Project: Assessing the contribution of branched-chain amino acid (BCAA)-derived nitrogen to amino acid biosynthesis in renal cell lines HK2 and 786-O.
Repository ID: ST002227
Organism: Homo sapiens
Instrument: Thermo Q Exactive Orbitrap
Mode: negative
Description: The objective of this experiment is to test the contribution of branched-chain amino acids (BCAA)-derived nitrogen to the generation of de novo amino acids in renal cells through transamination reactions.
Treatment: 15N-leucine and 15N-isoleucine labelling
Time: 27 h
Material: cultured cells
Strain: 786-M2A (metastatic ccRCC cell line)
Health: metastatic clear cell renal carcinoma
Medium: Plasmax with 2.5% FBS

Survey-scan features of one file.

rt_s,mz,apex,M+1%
327,129.092,6.2e5,-
328,140.978,9.2e4,-
330,76.970,2.6e5,-
330,117.068,2.0e5,-
331,105.936,3.8e5,-
331,124.122,3.8e5,-
331,188.939,1.8e5,-
331,160.849,9.0e4,-
331,266.740,6.0e4,-
331,410.836,5.5e4,-
331,333.858,5.3e4,-
332,252.883,8.1e5,-
332,167.851,8.0e5,-
332,78.919,6.2e5,-
332,142.917,5.0e5,-
332,171.847,3.6e5,-
332,300.008,2.2e5,11
332,249.781,1.8e5,-
332,243.062,1.5e5,-
332,260.780,1.2e5,-
332,400.867,1.1e5,-
332,247.783,1.1e5,-
332,158.851,7.3e4,-
332,206.046,6.5e4,-
334,146.965,5.2e5,-
334,222.764,4.6e5,-
334,224.762,3.4e5,-
334,334.896,1.8e5,-
334,251.780,1.1e5,-
334,312.914,1.0e5,-
334,226.760,8.2e4,-
335,121.029,6.9e5,-
335,220.766,2.0e5,-
335,258.981,1.3e5,-
335,260.980,1.2e5,-
336,314.848,5.3e4,-
337,80.917,8.7e5,-
337,256.784,1.0e5,-
337,256.878,6.1e4,-
337,312.011,5.0e4,-
339,254.881,9.2e5,-
339,78.919,7.6e5,-
339,140.919,5.9e5,-
339,142.917,5.6e5,-
339,330.861,3.3e5,20
339,258.782,1.8e5,-
339,253.883,9.6e4,-
340,84.009,3.5e5,-
340,85.029,2.9e5,-
340,180.826,7.4e4,-
341,165.894,3.4e5,-
341,117.068,2.4e5,10
341,184.967,1.9e5,-
341,255.132,7.4e4,-
341,267.747,7.4e4,-
341,184.822,6.8e4,-
341,269.745,5.8e4,-
343,129.092,6.2e5,-
343,163.896,3.5e5,-
343,290.036,1.3e5,-
343,164.114,9.8e4,-
343,255.881,9.2e4,-
343,156.063,6.1e4,-
343,200.053,5.7e4,-
344,214.832,3.4e5,-
344,263.182,1.6e5,-
344,298.086,1.5e5,-
344,182.824,1.4e5,-
345,146.965,4.8e5,-
345,96.969,4.3e5,-
345,176.817,3.1e5,-
345,127.897,2.3e5,-
345,183.082,1.8e5,-
345,208.104,6.8e4,-
345,219.207,6.0e4,-
346,129.092,6.0e5,-
346,145.123,2.4e5,11
346,98.967,2.0e5,-
346,225.795,1.4e5,-
346,94.030,7.3e4,-
348,78.919,4.6e5,-
348,223.798,2.4e5,-
348,271.233,9.5e4,-
348,220.007,6.5e4,-
348,94.993,5.5e4,-
349,125.900,6.1e5,-
349,178.815,5.1e5,-
349,76.970,2.2e5,-
349,221.800,1.9e5,-
350,180.812,2.4e5,-
351,78.919,3.6e5,-
351,136.877,1.3e5,-
351,286.890,8.2e4,-
353,182.080,2.3e5,-
353,123.115,2.1e5,-
353,114.056,1.6e5,-
353,174.030,1.5e5,-
353,180.926,1.0e5,-
353,246.897,1.0e5,-
353,184.077,8.6e4,-
353,94.993,6.4e4,-
353,140.872,5.1e4,-
354,136.891,4.6e5,-
354,119.947,2.0e5,-
354,138.875,1.5e5,-
354,213.783,1.3e5,-
354,219.166,8.6e4,-
354,211.786,6.9e4,-
354,124.126,5.5e4,-
355,121.029,6.5e5,-
355,92.021,1.7e5,-
355,215.781,8.3e4,-
355,121.944,7.5e4,-
356,197.807,2.0e5,-
356,199.804,9.8e4,-
356,198.892,7.4e4,-
356,238.884,6.5e4,-
359,168.836,2.8e5,-
359,230.987,7.1e4,-
359,232.985,5.9e4,-
360,173.828,4.3e5,-
360,172.829,2.3e5,-
360,151.061,1.4e5,-
360,348.875,8.3e4,-
360,292.891,6.4e4,-
362,129.092,5.8e5,-
362,103.999,5.7e5,-
362,165.019,2.9e5,-
362,346.878,2.2e5,-
362,115.053,2.2e5,-
362,175.825,7.0e4,-
362,250.834,5.8e4,-
363,92.928,8.8e5,-
363,130.957,5.4e5,-
363,174.839,8.6e4,-
363,199.133,5.1e4,-
364,121.029,6.8e5,-
364,174.828,9.9e4,-
365,170.833,5.0e5,-
365,255.034,2.5e5,-
365,154.037,2.4e5,-
365,365.888,8.5e4,-
365,172.842,8.3e4,-
365,147.030,8.3e4,-
365,161.045,7.3e4,-
365,254.038,6.4e4,-
367,270.898,2.6e5,-
367,258.056,1.3e5,-
367,155.107,7.1e4,-
367,208.923,6.8e4,-
367,164.836,5.3e4,-
368,130.957,7.3e5,-
368,195.810,1.3e5,-
369,111.020,2.0e5,-
369,333.012,1.0e5,-
369,411.089,7.4e4,-
370,256.059,4.0e5,10
370,153.868,7.1e4,-
372,121.029,6.1e5,-
373,417.179,1.5e5,-
373,118.951,1.1e5,-
373,96.959,7.5e4,-
373,215.056,6.0e4,-
373,386.181,5.3e4,-
374,132.954,3.0e5,-
374,160.841,1.4e5,-
374,116.060,6.5e4,-
374,419.176,5.8e4,-
375,111.020,2.6e5,-
375,189.076,1.1e5,-
375,132.862,5.4e4,-
377,130.957,6.4e5,-
377,137.891,1.4e5,-
377,140.071,8.2e4,-
377,76.959,7.6e4,-
377,233.102,7.1e4,-
377,261.054,5.1e4,-
378,154.869,2.4e5,-
378,96.977,1.5e5,-
378,244.118,8.1e4,-
378,112.017,6.4e4,-
379,152.872,3.5e5,-
379,212.023,1.5e5,-
379,177.033,9.0e4,-
379,125.900,7.6e4,-
380,115.059,5.8e5,-
380,191.019,6.5e4,-
380,116.056,6.1e4,-
380,341.870,5.8e4,-
380,421.929,5.7e4,-
380,216.087,5.3e4,-
382,293.175,6.3e5,20
382,397.197,7.1e4,-
382,126.905,6.6e4,-
382,201.076,6.1e4,-
382,479.887,5.7e4,-
382,331.983,5.5e4,-
382,224.069,5.4e4,-
383,326.759,2.9e5,-
383,274.104,1.5e5,-
383,204.087,1.0e5,-
383,309.170,5.0e4,-
384,141.923,2.3e5,-
385,329.152,4.4e5,21
385,242.103,1.6e5,-
385,156.066,9.8e4,-
385,316.139,7.1e4,-
385,240.064,5.8e4,-
385,286.771,5.4e4,-
387,188.092,7.0e5,10
387,238.127,4.9e5,-
387,275.098,3.7e5,16
387,328.168,1.8e5,28
387,112.017,1.6e5,-
387,162.839,1.3e5,-
387,269.900,9.7e4,-
387,226.108,9.6e4,-
387,93.019,7.8e4,-
387,157.050,7.0e4,-
387,155.865,5.6e4,-
387,82.954,5.6e4,-
388,163.024,6.7e4,-
388,576.564,5.2e4,-
389,268.901,5.6e5,-
389,96.966,1.2e5,-
389,159.066,9.3e4,-
389,564.584,9.2e4,-
389,210.921,8.6e4,-
389,307.166,7.0e4,-
389,618.548,6.7e4,-
389,223.108,5.3e4,-
390,96.922,7.2e5,-
390,384.718,1.9e5,-
390,386.715,1.8e5,-
390,562.587,1.5e5,-
390,504.629,1.3e5,-
390,620.545,5.7e4,-
392,268.800,7.6e5,-
392,154.947,4.4e5,-
392,390.885,4.1e5,-
392,234.921,2.6e5,-
392,444.673,1.9e5,-
392,324.762,1.6e5,-
392,442.676,1.4e5,-
392,154.880,1.3e5,-
392,330.753,1.3e5,-
392,558.593,1.0e5,-
392,382.720,8.3e4,-
392,99.970,7.7e4,-
392,506.625,6.9e4,-
392,518.604,5.6e4,-
392,187.061,5.1e4,-
393,364.888,7.5e5,23
393,111.020,7.4e5,-
393,215.041,6.9e5,11
393,270.797,5.1e5,-
393,266.803,3.9e5,-
393,140.010,3.8e5,-
393,233.924,3.7e5,-
393,183.015,3.6e5,-
393,290.905,2.7e5,-
393,328.756,2.5e5,-
393,272.794,2.0e5,-
393,150.032,1.9e5,-
393,392.882,1.9e5,27
393,446.670,1.4e5,-
393,174.954,1.4e5,-
393,207.978,1.3e5,-
393,500.635,1.3e5,-
393,560.590,1.3e5,-
393,469.002,1.2e5,-
393,388.712,1.2e5,-
393,212.839,1.2e5,-
393,389.889,1.1e5,-
393,316.980,1.0e5,-
393,253.015,9.6e4,-
393,152.029,9.4e4,-
393,235.930,9.3e4,-
393,136.877,7.9e4,-
393,370.868,7.7e4,-
393,146.045,6.7e4,-
393,284.774,6.3e4,-
393,448.667,6.0e4,-
393,354.908,5.7e4,-
394,121.029,5.0e5,-
394,174.946,4.7e5,-
394,335.902,3.1e5,-
394,440.871,3.1e5,30
394,414.875,2.9e5,28
394,173.957,2.8e5,-
394,251.018,2.7e5,-
394,310.901,2.6e5,-
394,396.864,2.3e5,38
394,502.632,1.8e5,-
394,518.848,1.4e5,-
394,134.943,1.3e5,-
394,458.882,1.1e5,-
394,162.842,1.0e5,-
394,164.839,9.3e4,-
394,484.879,8.5e4,-
394,483.882,7.6e4,-
394,562.856,7.1e4,-
394,517.852,6.8e4,-
394,260.786,6.4e4,-
394,440.679,6.1e4,-
394,282.084,6.0e4,-
394,347.137,5.9e4,-
394,395.868,5.7e4,-
395,169.098,6.4e5,9
395,132.946,4.0e5,-
395,380.905,2.9e5,23
395,239.003,1.7e5,-
395,439.875,1.6e5,-
395,379.908,1.5e5,-
395,233.934,1.3e5,-
395,391.885,1.2e5,-
395,306.076,1.2e5,-
395,474.841,1.0e5,-
395,208.964,1.0e5,-
395,138.875,9.5e4,-
395,318.060,8.8e4,-
395,204.825,7.4e4,-
395,413.879,7.4e4,-
395,264.780,7.0e4,-
395,361.974,5.5e4,-
397,128.892,4.6e5,15
397,234.930,4.2e5,-
397,152.883,3.9e5,-
397,76.970,1.3e5,-
397,316.901,1.3e5,-
397,292.891,1.3e5,-
397,457.885,5.9e4,-
397,219.164,5.6e4,-
397,342.733,5.1e4,-
397,88.040,5.1e4,-
398,144.869,4.3e5,-
398,89.024,2.7e5,-
398,132.886,2.4e5,-
398,210.842,2.0e5,-
398,356.915,1.7e5,39
398,236.927,1.7e5,-
398,205.074,1.1e5,-
398,262.783,1.0e5,-
398,78.959,7.7e4,-
398,154.928,6.5e4,-
398,306.012,5.3e4,-
399,311.911,7.1e5,-
399,136.891,6.9e5,-
399,150.886,3.7e5,-
399,315.904,2.1e5,-
399,208.845,1.7e5,-
399,433.895,7.9e4,-
399,510.875,6.3e4,-
402,96.966,1.2e5,-
402,242.960,5.3e4,-
403,329.922,7.6e5,-
403,406.902,1.9e5,22
403,148.863,1.4e5,-
403,355.918,9.5e4,-
403,180.859,5.3e4,-
403,301.931,5.3e4,-
404,275.935,2.1e5,-
404,277.931,1.4e5,-
404,126.903,1.2e5,-
404,302.927,8.6e4,-
404,304.015,7.2e4,-
405,89.024,3.0e5,-
405,93.019,7.0e4,-
405,202.828,6.1e4,-
407,98.974,1.5e5,-
407,434.892,1.4e5,40
407,96.977,1.3e5,-
407,382.902,5.4e4,-
408,260.917,9.0e4,-
408,128.900,8.3e4,-
408,358.912,7.4e4,-
408,255.938,5.6e4,-
408,212.883,5.0e4,-
409,245.043,2.1e5,-
409,259.920,1.8e5,10
409,96.978,1.2e5,-
409,178.054,9.8e4,-
409,328.924,5.3e4,-
411,276.931,7.2e5,-
411,254.938,4.1e5,-
411,146.866,4.1e5,-
411,257.924,2.4e5,-
411,247.040,8.4e4,-
412,258.920,9.1e5,-
412,282.033,2.3e5,-
412,96.960,1.8e5,-
412,199.953,1.7e5,23
412,200.951,1.1e5,-
412,216.964,9.9e4,-
412,278.937,7.6e4,-
412,438.983,5.4e4,-
413,283.029,8.5e5,6
413,197.957,3.7e5,-
413,251.945,3.2e5,-
413,346.890,1.7e5,-
